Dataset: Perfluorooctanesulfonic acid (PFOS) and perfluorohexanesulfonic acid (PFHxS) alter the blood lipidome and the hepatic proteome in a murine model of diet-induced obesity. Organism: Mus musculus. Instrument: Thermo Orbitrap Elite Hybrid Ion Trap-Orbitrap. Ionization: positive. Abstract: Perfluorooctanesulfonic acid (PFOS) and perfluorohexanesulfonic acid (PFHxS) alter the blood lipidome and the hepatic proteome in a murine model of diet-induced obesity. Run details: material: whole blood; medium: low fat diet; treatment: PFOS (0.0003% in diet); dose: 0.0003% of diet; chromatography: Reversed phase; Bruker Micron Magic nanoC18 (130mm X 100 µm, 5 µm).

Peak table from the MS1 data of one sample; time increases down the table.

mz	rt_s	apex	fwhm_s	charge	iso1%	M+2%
691.417	1967	1.0e3	72	-	-	-
718.458	1967	9.4e2	23	-	-	-
705.433	1967	8.8e2	27	-	-	-
678.419	1967	8.3e2	37	-	-	-
506.104	1970	4.2e3	278	-	-	-
368.241	1970	2.4e3	10	-	-	-
680.927	1970	1.4e3	101	-	-	-
727.446	1970	9.5e2	17	-	-	-
631.353	1970	8.7e2	23	-	-	-
647.234	1970	8.6e2	31	-	-	-
522.117	1970	8.6e2	31	-	-	-
683.232	1970	8.5e2	26	-	-	-
377.258	1972	5.5e3	21	-	-	-
494.192	1972	5.5e3	23	1	22	-
441.209	1972	3.3e3	14	-	-	-
374.244	1972	2.6e3	14	-	-	-
636.399	1972	1.5e3	117	-	-	-
653.333	1972	1.2e3	114	-	-	-
658.914	1972	1.2e3	140	-	-	-
401.216	1972	1.1e3	27	-	-	-
701.413	1972	1.1e3	30	2	78	-
382.044	1972	1.0e3	90	-	-	-
755.480	1972	8.2e2	56	-	-	-
433.065	1972	7.6e2	41	-	-	-
614.178	1975	1.8e3	76	-	-	-
710.952	1975	1.5e3	124	2	81	-
453.209	1975	1.4e3	144	-	-	-
647.390	1975	1.0e3	33	-	-	-
669.403	1975	1.0e3	94	-	-	-
697.452	1975	1.0e3	64	2	81	-
443.031	1975	9.1e2	21	-	-	-
765.969	1975	7.9e2	41	-	-	-
664.197	1979	1.0e4	15	1	42	-
542.324	1979	3.5e3	14	-	-	-
516.174	1979	2.5e3	20	1	26	-
644.912	1979	1.3e3	147	-	-	-
586.239	1979	1.3e3	16	-	-	-
677.916	1979	1.2e3	167	-	-	-
417.246	1979	1.2e3	30	-	-	-
709.927	1979	1.0e3	30	-	-	-
713.430	1979	9.3e2	99	-	-	-
703.442	1979	8.9e2	25	-	-	-
608.221	1979	8.8e2	13	-	-	-
371.204	1979	8.7e2	67	-	-	-
664.699	1979	8.6e2	36	-	-	-
691.224	1979	8.0e2	52	-	-	-
620.291	1979	7.7e2	38	-	-	-
440.087	1982	6.2e3	13	1	23	-
431.091	1982	4.1e3	30	-	-	-
378.097	1982	3.5e3	16	-	-	-
483.353	1982	2.0e3	21	-	-	-
462.069	1982	1.8e3	15	-	-	-
680.425	1982	1.8e3	101	-	-	-
724.451	1982	1.5e3	137	-	-	-
746.465	1982	1.4e3	76	2	69	-
614.387	1982	1.3e3	31	2	66	-
719.967	1982	9.7e2	10	-	-	-
357.189	1982	8.6e2	33	-	-	-
625.378	1982	8.0e2	46	-	-	-
505.334	1984	1.1e4	24	1	29	-
373.081	1984	2.9e3	185	-	-	-
500.379	1984	2.8e3	21	1	27	-
473.146	1984	1.4e3	61	-	-	-
700.432	1984	1.1e3	34	-	-	-
544.117	1984	1.0e3	105	-	-	-
677.395	1984	8.6e2	52	-	-	-
599.250	1984	7.7e2	35	-	-	-
482.192	1985	1.9e3	16	-	-	-
570.244	1985	1.8e3	30	-	-	-
451.164	1985	1.7e3	65	-	-	-
427.230	1985	1.6e3	69	-	-	-
496.207	1985	1.1e3	16	-	-	-
455.313	1985	1.0e3	88	-	-	-
504.174	1985	9.2e2	11	-	-	-
566.070	1985	8.7e2	76	-	-	-
419.181	1988	3.0e3	18	-	-	-
470.098	1988	2.9e3	123	-	-	-
643.238	1988	2.3e3	140	1	50	-
367.992	1988	2.2e3	180	-	-	-
666.925	1988	1.6e3	136	-	-	-
359.070	1988	1.3e3	17	-	-	-
547.332	1988	1.1e3	31	-	-	-
464.181	1988	1.1e3	54	-	-	-
470.332	1988	9.8e2	77	-	-	-
522.186	1988	8.7e2	100	-	-	-
468.101	1991	1.7e4	155	-	-	-
399.199	1991	4.0e3	35	1	33	-
441.071	1991	3.0e3	78	-	-	-
659.234	1991	1.7e3	116	-	-	-
395.204	1991	1.5e3	145	-	-	-
554.213	1991	1.4e3	62	-	-	-
363.022	1991	1.2e3	120	-	-	-
631.239	1991	1.0e3	64	-	-	-
387.179	1991	7.4e2	12	-	-	-
361.139	1994	1.9e3	32	-	-	-
702.438	1994	1.8e3	142	-	-	-
409.115	1994	1.6e3	62	-	-	-
387.098	1994	1.5e3	51	-	-	-
636.901	1994	1.2e3	78	-	-	-
383.167	1994	1.2e3	102	-	-	-
473.057	1994	9.5e2	51	-	-	-
522.354	1994	7.7e2	23	-	-	-
372.311	1994	7.6e2	20	-	-	-
469.098	1995	1.1e4	275	-	-	-
393.210	1995	1.4e3	145	-	-	-
417.039	1995	1.4e3	10	-	-	-
427.266	1995	1.3e3	8	-	-	-
658.412	1997	1.8e3	132	-	-	-
724.953	1997	1.3e3	133	-	-	-
353.157	1999	1.9e3	102	-	-	-
375.215	1999	1.7e3	122	-	-	-
629.259	1999	1.6e3	33	1	40	-
688.938	1999	1.5e3	162	-	-	-
622.900	1999	1.4e3	72	-	-	-
733.467	1999	1.1e3	73	-	-	-
391.173	1999	9.6e2	54	-	-	-
394.083	1999	9.3e2	20	-	-	-
612.253	1999	9.2e2	53	-	-	-
754.978	1999	9.0e2	86	-	-	-
443.225	1999	8.5e2	40	-	-	-
413.178	1999	8.1e2	15	-	-	-
479.262	1999	8.1e2	20	-	-	-
514.283	1999	7.8e2	17	-	-	-
362.024	2000	2.7e3	98	-	-	-
480.176	2000	1.4e3	34	-	-	-
460.251	2000	1.3e3	20	-	-	-
401.000	2000	1.2e3	26	-	-	-
373.105	2000	1.2e3	60	-	-	-
433.089	2000	8.9e2	10	-	-	-
394.270	2000	8.6e2	7	-	-	-
441.297	2002	8.0e3	78	1	26	-
452.870	2002	3.5e3	13	-	-	-
454.867	2002	3.2e3	11	-	-	-
373.220	2002	3.1e3	91	-	-	-
469.328	2002	2.8e3	77	-	-	-
414.236	2002	2.5e3	13	-	-	-
450.873	2002	2.1e3	18	-	-	-
536.264	2002	1.7e3	33	-	-	-
401.214	2002	1.5e3	15	-	-	-
478.261	2002	1.3e3	23	-	-	-
381.021	2002	1.3e3	122	-	-	-
395.080	2002	9.7e2	79	-	-	-
477.034	2002	9.2e2	42	-	-	-
645.415	2002	9.1e2	90	-	-	-
536.238	2004	3.2e3	10	-	-	-
381.188	2004	2.3e3	132	-	-	-
381.260	2004	2.1e3	96	-	-	-
369.188	2004	2.0e3	79	-	-	-
414.079	2004	1.9e3	50	-	-	-
379.172	2004	1.8e3	120	-	-	-
395.168	2004	1.5e3	87	-	-	-
421.220	2004	1.4e3	154	-	-	-
689.440	2004	1.4e3	130	-	-	-
423.199	2004	1.3e3	147	-	-	-
352.238	2004	1.2e3	58	-	-	-
407.168	2004	1.1e3	17	-	-	-
381.152	2004	9.3e2	59	-	-	-
369.152	2004	8.0e2	39	-	-	-
358.207	2004	7.7e2	31	-	-	-
391.150	2004	7.5e2	15	-	-	-
425.287	2009	1.2e4	130	1	20	-
365.193	2009	3.5e3	118	-	-	-
385.091	2009	3.4e3	11	-	-	-
407.204	2009	2.2e3	108	-	-	-
379.208	2009	1.4e3	131	-	-	-
352.181	2009	1.1e3	80	-	-	-
442.075	2009	9.8e2	41	-	-	-
359.183	2009	9.4e2	68	-	-	-
351.251	2009	8.2e2	46	-	-	-
462.202	2009	7.8e2	29	-	-	-
357.072	2011	1.2e4	48	-	-	-
383.080	2011	4.8e3	51	-	-	-
627.243	2011	4.4e3	26	-	-	-
383.204	2011	3.2e3	37	-	-	-
475.018	2011	3.2e3	91	-	-	-
645.253	2011	2.6e3	13	-	-	-
449.148	2011	2.3e3	46	-	-	-
393.189	2011	1.6e3	84	-	-	-
625.227	2011	1.4e3	146	-	-	-
655.903	2011	1.1e3	107	-	-	-
692.191	2011	1.1e3	18	-	-	-
350.166	2011	1.0e3	58	-	-	-
371.241	2011	8.9e2	27	-	-	-
471.130	2012	4.5e3	42	1	26	-
365.136	2012	2.8e3	91	-	-	-
367.173	2012	2.6e3	111	-	-	-
732.965	2012	1.4e3	149	-	-	-
385.005	2012	1.1e3	102	-	-	-
395.241	2012	9.5e2	19	-	-	-
421.328	2014	2.8e3	67	-	-	-
350.987	2014	2.5e3	80	-	-	-
365.157	2014	2.2e3	96	-	-	-
367.209	2014	2.1e3	126	-	-	-
353.193	2014	2.0e3	61	-	-	-
385.234	2014	1.9e3	67	-	-	-
391.209	2014	1.9e3	126	-	-	-
365.106	2014	1.8e3	73	-	-	-
363.141	2014	1.4e3	84	-	-	-
428.151	2014	1.4e3	13	-	-	-
466.197	2014	1.1e3	26	-	-	-
